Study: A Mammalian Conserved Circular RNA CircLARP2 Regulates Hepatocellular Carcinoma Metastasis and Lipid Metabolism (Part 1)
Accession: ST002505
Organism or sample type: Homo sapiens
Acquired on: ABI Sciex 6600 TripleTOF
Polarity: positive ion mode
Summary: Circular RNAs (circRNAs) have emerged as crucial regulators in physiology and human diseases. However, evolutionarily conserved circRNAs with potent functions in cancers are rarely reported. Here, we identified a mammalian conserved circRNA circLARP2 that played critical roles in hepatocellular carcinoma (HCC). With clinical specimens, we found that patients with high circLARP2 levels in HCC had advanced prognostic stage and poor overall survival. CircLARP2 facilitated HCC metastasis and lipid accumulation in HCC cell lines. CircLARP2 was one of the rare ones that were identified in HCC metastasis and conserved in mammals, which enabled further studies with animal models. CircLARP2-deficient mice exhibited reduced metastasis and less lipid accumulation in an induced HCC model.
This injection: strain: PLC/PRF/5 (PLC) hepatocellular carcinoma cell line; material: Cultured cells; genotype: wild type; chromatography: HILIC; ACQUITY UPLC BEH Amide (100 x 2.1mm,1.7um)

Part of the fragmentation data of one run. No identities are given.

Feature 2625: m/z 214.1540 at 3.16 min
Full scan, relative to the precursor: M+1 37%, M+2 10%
[
56.051 | 100
67.051 | 67
69.067 | 100
95.083 | 67
109.095 | 33
154.114 | 33
154.135 | 67
]

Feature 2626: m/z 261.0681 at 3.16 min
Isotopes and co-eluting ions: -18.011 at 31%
[
130.059 | 100
132.002 | 25
146.053 | 50
146.068 | 25
159.091 | 25
173.035 | 25
188.061 | 25
197.077 | 25
]

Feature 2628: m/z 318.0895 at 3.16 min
[
58.993 | 30
86.988 | 15
116.012 | 60
130.065 | 100
143.999 | 15
155.066 | 15
157.080 | 30
162.021 | 15
182.085 | 45
215.059 | 30
215.073 | 15
]

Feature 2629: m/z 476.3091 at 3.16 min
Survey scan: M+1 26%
[
86.097 | 55
417.248 | 37
417.259 | 18
476.308 | 100
]

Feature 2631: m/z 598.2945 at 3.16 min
[
86.095 | 19
86.100 | 10
104.104 | 10
104.113 | 10
166.067 | 10
200.111 | 19
266.098 | 29
266.107 | 10
308.773 | 10
344.054 | 19
344.075 | 39
361.064 | 10
361.093 | 10
362.087 | 100
364.712 | 10
366.738 | 10
424.669 | 10
552.095 | 10
563.285 | 10
580.303 | 10
]

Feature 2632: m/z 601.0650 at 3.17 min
[
81.068 | 25
86.092 | 25
95.081 | 25
104.104 | 25
119.088 | 25
121.099 | 25
135.123 | 25
167.056 | 25
184.072 | 25
247.226 | 25
266.079 | 25
300.120 | 25
313.273 | 25
314.271 | 25
339.301 | 100
344.062 | 25
344.078 | 25
345.061 | 25
362.074 | 50
363.080 | 100
363.104 | 50
393.292 | 25
565.271 | 25
583.256 | 50
]

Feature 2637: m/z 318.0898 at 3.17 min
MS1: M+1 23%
[
98.007 | 12
116.013 | 24
130.062 | 100
144.017 | 12
162.018 | 12
215.046 | 12
215.061 | 24
318.094 | 24
]

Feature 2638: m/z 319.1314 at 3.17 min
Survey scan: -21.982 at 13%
[
79.054 | 33
81.073 | 67
84.060 | 33
86.005 | 33
95.046 | 33
97.017 | 33
109.064 | 33
123.028 | 67
126.085 | 33
130.059 | 33
131.058 | 33
131.071 | 33
138.091 | 33
139.061 | 33
141.036 | 100
156.069 | 33
167.050 | 100
167.059 | 33
184.070 | 100
184.078 | 100
189.036 | 33
216.070 | 33
216.113 | 67
216.121 | 33
]

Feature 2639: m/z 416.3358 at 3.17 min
[
67.054 | 50
70.069 | 100
85.030 | 100
103.038 | 50
120.083 | 50
129.048 | 100
136.063 | 50
177.043 | 50
184.078 | 50
283.052 | 50
336.058 | 50
339.254 | 50
]

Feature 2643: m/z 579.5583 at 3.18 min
[
104.107 | 50
184.070 | 100
266.254 | 25
285.034 | 25
411.110 | 25
476.280 | 25
476.314 | 75
494.327 | 100
494.346 | 50
579.559 | 25
]

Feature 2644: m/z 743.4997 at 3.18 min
[
479.241 | 100
479.275 | 100
505.263 | 100
]

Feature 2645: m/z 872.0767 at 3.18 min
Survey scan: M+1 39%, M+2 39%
[
498.052 | 15
499.546 | 15
523.550 | 15
550.023 | 15
550.079 | 30
551.052 | 75
552.025 | 15
552.065 | 100
552.101 | 15
553.043 | 60
553.066 | 60
553.545 | 15
554.058 | 30
576.569 | 30
577.551 | 15
577.595 | 30
578.545 | 30
578.565 | 30
578.599 | 15
579.566 | 15
580.568 | 30
604.058 | 15
605.043 | 15
605.060 | 15
605.084 | 15
606.080 | 15
]

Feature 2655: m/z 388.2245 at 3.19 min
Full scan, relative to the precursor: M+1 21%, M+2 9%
[
57.068 | 10
67.053 | 5
81.070 | 10
89.063 | 5
93.069 | 5
95.091 | 5
97.008 | 10
111.045 | 10
129.051 | 10
129.062 | 10
137.036 | 10
162.021 | 10
173.127 | 5
179.045 | 10
193.152 | 10
210.184 | 100
211.173 | 10
222.187 | 10
223.147 | 5
225.131 | 5
227.211 | 10
229.151 | 5
240.198 | 10
242.151 | 10
251.155 | 26
267.194 | 10
268.178 | 66
279.138 | 10
285.200 | 21
285.229 | 16
296.177 | 10
353.195 | 10
354.162 | 16
354.191 | 10
371.184 | 10
388.225 | 16
]

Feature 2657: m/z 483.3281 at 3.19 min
[
44.050 | 6
60.082 | 4
86.096 | 4
104.110 | 100
105.105 | 22
124.995 | 4
184.067 | 8
184.076 | 16
185.071 | 6
342.297 | 8
422.268 | 4
465.298 | 4
]

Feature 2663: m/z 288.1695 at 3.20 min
[
147.048 | 100
153.040 | 100
]

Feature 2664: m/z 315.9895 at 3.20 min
[
218.977 | 100
]

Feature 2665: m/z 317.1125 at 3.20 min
[
81.070 | 50
82.940 | 50
144.056 | 50
161.087 | 50
196.167 | 100
254.143 | 50
254.166 | 50
]

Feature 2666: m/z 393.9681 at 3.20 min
[
146.028 | 50
146.036 | 25
177.043 | 25
204.951 | 25
218.977 | 100
272.007 | 25
303.281 | 25
348.303 | 50
]

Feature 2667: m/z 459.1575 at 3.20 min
[
84.083 | 100
287.228 | 100
371.130 | 100
]

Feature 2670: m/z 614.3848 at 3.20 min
[
89.055 | 50
112.897 | 50
133.083 | 100
339.265 | 50
356.300 | 50
361.266 | 50
361.290 | 50
415.226 | 50
449.315 | 50
614.394 | 50
]

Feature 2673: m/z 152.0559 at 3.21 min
[
58.062 | 100
80.051 | 100
135.025 | 100
]

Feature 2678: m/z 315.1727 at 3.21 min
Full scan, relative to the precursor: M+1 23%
[
70.067 | 50
82.945 | 50
88.038 | 50
105.064 | 50
147.121 | 50
159.075 | 50
159.110 | 50
194.157 | 50
223.114 | 50
252.133 | 100
252.142 | 50
269.102 | 50
]

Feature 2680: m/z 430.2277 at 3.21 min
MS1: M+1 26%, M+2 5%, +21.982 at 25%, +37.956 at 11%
[
70.065 | 100
111.037 | 14
131.075 | 14
141.106 | 42
159.071 | 14
169.092 | 83
169.111 | 14
175.094 | 14
175.106 | 42
175.117 | 14
238.120 | 14
240.143 | 14
256.118 | 14
272.142 | 28
272.165 | 70
]

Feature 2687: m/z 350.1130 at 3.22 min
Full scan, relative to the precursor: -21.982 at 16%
[
129.058 | 100
157.048 | 50
277.097 | 50
304.097 | 50
]

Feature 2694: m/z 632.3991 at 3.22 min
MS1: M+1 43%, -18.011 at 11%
[
44.048 | 18
89.068 | 27
101.069 | 27
101.074 | 9
183.073 | 9
184.070 | 9
200.103 | 100
257.113 | 9
268.225 | 27
268.245 | 9
276.123 | 27
276.139 | 18
277.107 | 18
277.125 | 27
294.140 | 37
339.254 | 71
348.143 | 37
348.164 | 18
356.281 | 47
356.313 | 9
365.177 | 27
365.198 | 18
439.318 | 9
467.319 | 37
614.373 | 27
614.411 | 27
615.363 | 9
]

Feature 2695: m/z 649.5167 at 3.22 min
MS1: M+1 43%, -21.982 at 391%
[
79.053 | 4
81.066 | 4
91.055 | 4
97.102 | 4
111.115 | 4
119.084 | 7
121.097 | 4
123.116 | 4
133.097 | 4
157.091 | 4
173.136 | 4
197.135 | 4
247.248 | 7
265.232 | 4
265.252 | 4
339.288 | 7
339.301 | 4
356.308 | 7
363.291 | 4
649.518 | 100
]

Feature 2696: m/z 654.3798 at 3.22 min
[
57.071 | 7
82.068 | 7
93.064 | 7
95.081 | 7
105.066 | 7
117.063 | 7
121.099 | 7
123.114 | 7
145.100 | 7
175.143 | 7
184.070 | 7
203.180 | 20
267.252 | 7
268.264 | 7
269.222 | 7
365.319 | 7
367.312 | 20
367.320 | 13
367.333 | 27
368.320 | 20
368.336 | 13
507.293 | 7
649.472 | 7
649.518 | 7
654.384 | 100
]

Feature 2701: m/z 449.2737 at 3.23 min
[
43.018 | 33
86.092 | 100
119.084 | 33
133.099 | 33
143.113 | 33
177.091 | 33
179.034 | 33
199.180 | 100
223.122 | 67
]

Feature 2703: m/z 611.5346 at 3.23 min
[
57.073 | 100
71.083 | 33
83.084 | 33
85.096 | 33
97.102 | 67
111.112 | 67
111.121 | 33
123.122 | 33
125.123 | 33
185.128 | 33
203.178 | 33
327.285 | 33
356.098 | 33
609.610 | 33
]

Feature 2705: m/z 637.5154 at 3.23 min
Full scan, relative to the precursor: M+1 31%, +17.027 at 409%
[
57.070 | 12
81.068 | 12
85.099 | 12
111.113 | 12
145.098 | 12
327.267 | 12
351.270 | 12
351.293 | 25
623.490 | 12
637.522 | 100
]

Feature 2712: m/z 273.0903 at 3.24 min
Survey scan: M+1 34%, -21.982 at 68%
[
273.093 | 100
]

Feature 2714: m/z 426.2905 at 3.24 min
[
285.252 | 100
]

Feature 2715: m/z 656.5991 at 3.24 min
[
67.052 | 100
83.078 | 100
147.118 | 100
367.328 | 100
368.333 | 100
]

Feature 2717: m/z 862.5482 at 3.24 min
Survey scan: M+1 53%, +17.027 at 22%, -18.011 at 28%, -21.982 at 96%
[
602.518 | 25
677.503 | 50
677.558 | 100
677.584 | 50
]

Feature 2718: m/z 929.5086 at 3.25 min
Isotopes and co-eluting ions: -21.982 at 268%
[
625.495 | 13
626.536 | 13
627.517 | 13
627.531 | 13
651.471 | 13
651.550 | 26
651.571 | 13
652.493 | 39
652.540 | 100
652.572 | 73
912.567 | 13
]

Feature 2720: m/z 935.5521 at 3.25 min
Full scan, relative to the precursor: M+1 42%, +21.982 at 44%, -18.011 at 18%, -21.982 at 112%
[
283.025 | 5
309.002 | 5
628.510 | 5
629.532 | 5
630.509 | 11
630.527 | 11
630.573 | 5
675.497 | 5
675.555 | 5
930.461 | 5
930.534 | 5
935.556 | 100
]

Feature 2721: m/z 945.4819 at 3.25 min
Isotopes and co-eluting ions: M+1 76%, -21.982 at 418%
[
59.062 | 5
685.640 | 5
935.582 | 10
945.481 | 100
]

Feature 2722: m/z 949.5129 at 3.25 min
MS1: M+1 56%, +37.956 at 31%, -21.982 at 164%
[
302.950 | 100
302.965 | 100
644.581 | 100
689.468 | 100
945.438 | 100
945.490 | 100
]

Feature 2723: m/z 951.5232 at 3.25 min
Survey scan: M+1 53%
[
298.974 | 7
324.970 | 7
531.353 | 7
949.495 | 13
951.523 | 100
]

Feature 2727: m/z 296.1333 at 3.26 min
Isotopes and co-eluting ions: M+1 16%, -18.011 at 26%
[
56.047 | 33
74.052 | 33
84.044 | 33
85.025 | 33
98.054 | 67
116.066 | 100
130.078 | 33
134.070 | 33
134.083 | 67
134.090 | 33
136.054 | 33
158.085 | 33
176.089 | 33
]
